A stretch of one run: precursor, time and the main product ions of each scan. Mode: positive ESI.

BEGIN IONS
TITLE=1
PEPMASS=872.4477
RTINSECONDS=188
166.053 10
187.088 18
204.066 10
229.133 11
263.154 9
278.129 9
373.233 14
388.080 11
500.303 13
501.179 26
572.212 43
573.218 21
641.352 10
643.254 100
644.256 27
652.783 10
676.330 10
677.392 16
710.288 9
716.314 9
756.340 82
757.337 30
793.784 9
836.443 9
855.409 12
868.518 12
869.516 11
870.495 11
END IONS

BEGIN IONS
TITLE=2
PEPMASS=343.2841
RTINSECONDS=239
85.026 9
95.052 22
105.001 19
123.051 9
125.031 8
135.090 9
136.061 6
142.946 6
163.068 7
164.052 6
168.042 9
183.151 14
184.153 15
195.020 8
198.879 8
212.968 8
226.195 7
240.213 100
241.044 6
241.215 8
242.227 6
258.997 7
265.167 8
282.072 7
283.245 7
284.092 6
305.119 9
324.170 10
END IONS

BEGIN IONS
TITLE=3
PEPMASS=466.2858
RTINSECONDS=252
64.941 11
104.072 12
105.085 10
121.074 13
124.968 12
127.087 10
134.978 11
143.141 12
158.095 10
184.049 100
184.890 10
185.054 15
186.804 10
200.134 11
211.098 9
247.113 12
257.888 10
258.099 9
277.966 11
280.158 10
283.215 10
283.268 11
283.837 13
293.065 9
304.248 10
325.905 11
334.063 9
361.081 9
END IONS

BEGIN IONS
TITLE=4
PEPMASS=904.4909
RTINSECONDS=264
146.952 8
431.205 26
432.212 5
437.181 7
490.284 100
491.288 19
492.287 4
END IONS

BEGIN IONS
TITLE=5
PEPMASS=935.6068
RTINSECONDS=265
86.054 7
124.971 7
153.839 8
169.109 7
184.049 73
212.081 7
215.115 14
244.118 7
269.151 10
335.233 8
362.320 8
425.273 8
431.211 16
438.190 9
468.143 9
468.299 100
469.300 39
469.357 8
470.308 12
482.315 8
490.282 37
491.288 10
495.770 7
514.287 8
548.245 9
572.408 8
695.965 11
935.604 49
END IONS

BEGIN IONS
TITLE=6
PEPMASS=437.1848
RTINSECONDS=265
107.050 3
110.034 5
130.013 3
135.074 4
159.051 3
167.045 3
169.017 3
176.042 5
184.050 4
185.090 3
189.151 3
195.167 4
224.923 3
254.156 4
259.079 8
279.257 3
283.097 3
290.213 4
291.138 4
296.150 4
298.261 3
302.772 4
303.104 24
304.110 4
316.233 3
379.218 5
435.044 3
437.184 100
END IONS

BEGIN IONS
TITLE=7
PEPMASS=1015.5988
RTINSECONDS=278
104.072 6
184.049 9
494.317 100
495.323 26
496.328 12
516.298 10
517.310 5
END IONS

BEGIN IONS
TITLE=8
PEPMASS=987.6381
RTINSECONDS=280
77.878 5
104.073 8
119.057 6
184.050 14
185.050 7
244.143 6
261.107 5
282.260 5
337.260 6
342.027 7
358.161 17
361.262 6
385.262 12
418.235 5
421.796 5
437.179 9
471.245 8
476.300 5
477.301 6
482.218 6
482.321 8
494.315 100
495.323 43
504.301 8
516.300 15
568.253 7
718.379 6
987.633 35
END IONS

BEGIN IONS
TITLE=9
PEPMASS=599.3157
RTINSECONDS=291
97.069 14
111.046 7
113.060 5
121.067 13
121.148 6
122.075 7
126.024 6
135.085 5
140.089 6
155.114 6
163.124 6
167.154 6
181.133 6
184.051 12
211.113 6
225.129 5
265.237 7
292.742 7
303.725 5
337.276 6
337.699 6
339.277 100
340.280 20
341.283 11
382.013 5
438.294 7
459.248 6
512.234 10
END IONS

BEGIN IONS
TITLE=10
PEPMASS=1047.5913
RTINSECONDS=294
184.049 6
339.278 100
340.281 26
496.333 8
497.339 6
518.319 6
519.312 5
520.333 9
524.293 52
525.298 12
END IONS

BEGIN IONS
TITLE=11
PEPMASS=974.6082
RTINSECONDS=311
104.073 6
184.050 7
216.041 4
310.298 6
446.307 5
464.308 100
465.308 25
466.314 8
468.302 4
486.281 5
488.294 6
507.264 10
508.276 4
508.371 9
510.348 27
511.353 8
522.347 7
523.346 4
544.332 10
545.333 6
END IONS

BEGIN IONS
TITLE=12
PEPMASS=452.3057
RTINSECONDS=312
79.025 5
81.037 5
95.054 5
98.946 9
104.072 5
107.051 5
132.061 4
135.989 4
141.996 12
148.839 5
150.977 6
154.984 13
172.990 5
185.794 6
194.124 6
215.147 5
221.140 5
263.221 8
280.285 100
280.325 7
281.288 27
282.289 11
285.286 6
298.296 23
366.404 5
378.262 14
434.297 4
452.300 8
END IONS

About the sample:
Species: Homo sapiens
Acquired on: maXis
Method: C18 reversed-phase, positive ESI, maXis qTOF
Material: sputum
Dataset: Cross Sectional CF Sputum Samples
Repository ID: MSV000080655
